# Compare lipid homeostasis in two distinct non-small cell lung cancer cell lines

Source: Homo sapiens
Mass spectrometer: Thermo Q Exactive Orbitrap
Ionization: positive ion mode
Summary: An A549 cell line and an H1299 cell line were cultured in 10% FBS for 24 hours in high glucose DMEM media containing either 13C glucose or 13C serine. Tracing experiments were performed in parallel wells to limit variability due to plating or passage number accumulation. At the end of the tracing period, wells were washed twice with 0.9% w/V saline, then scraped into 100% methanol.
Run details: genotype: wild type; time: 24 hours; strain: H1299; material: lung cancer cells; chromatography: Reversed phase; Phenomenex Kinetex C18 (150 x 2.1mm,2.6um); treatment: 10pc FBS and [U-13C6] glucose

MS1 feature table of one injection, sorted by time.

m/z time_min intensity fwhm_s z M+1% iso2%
839.7166 14.40 1.2e6 7 1 85 -
843.7294 14.40 8.7e5 7 - - -
993.8062 14.40 7.3e5 6 - - -
784.6243 14.40 7.0e5 11 - - -
671.5849 14.40 5.9e5 6 1 66 -
995.7217 14.40 5.0e5 7 - - -
658.5412 14.40 4.1e5 6 - - -
683.4888 14.40 4.1e5 6 1 69 -
676.4658 14.40 3.8e5 4 - - -
970.7786 14.40 3.7e5 6 - - -
612.1812 14.40 3.2e5 26 - - -
851.6625 14.41 2.1e6 7 - - -
784.5864 14.41 1.5e6 6 1 52 -
838.7131 14.41 1.0e6 7 - - -
661.5512 14.41 8.3e5 6 1 37 -
673.5909 14.41 6.5e5 5 1 42 -
671.4485 14.41 6.2e5 8 - - -
670.5814 14.41 5.0e5 7 - - -
669.5782 14.41 3.9e5 5 - - -
948.9104 14.41 3.9e5 21 - - -
757.5857 14.42 1.2e6 7 - - -
863.6373 14.42 5.4e5 6 - - -
635.6250 14.43 9.9e5 5 1 58 76
639.6383 14.43 5.7e5 6 1 49 -
629.6048 14.43 1.1e6 6 1 49 -
633.6182 14.43 8.3e5 6 - - -
618.5680 14.43 5.5e5 7 - - -
759.5921 14.43 5.1e5 7 - - -
767.6192 14.43 3.5e5 8 - - -
808.5864 14.43 3.0e5 4 - - -
625.5914 14.44 2.7e6 6 1 49 -
623.5847 14.44 2.5e6 6 1 65 -
627.5981 14.44 2.0e6 6 1 46 -
621.5781 14.44 1.9e6 6 - - -
622.5814 14.44 1.5e6 6 - - -
826.6328 14.44 1.2e6 6 1 45 -
620.5747 14.44 1.0e6 6 - - -
930.8498 14.44 8.8e5 23 - - -
631.6114 14.44 7.6e5 6 - - -
611.5446 14.44 7.1e5 10 - - -
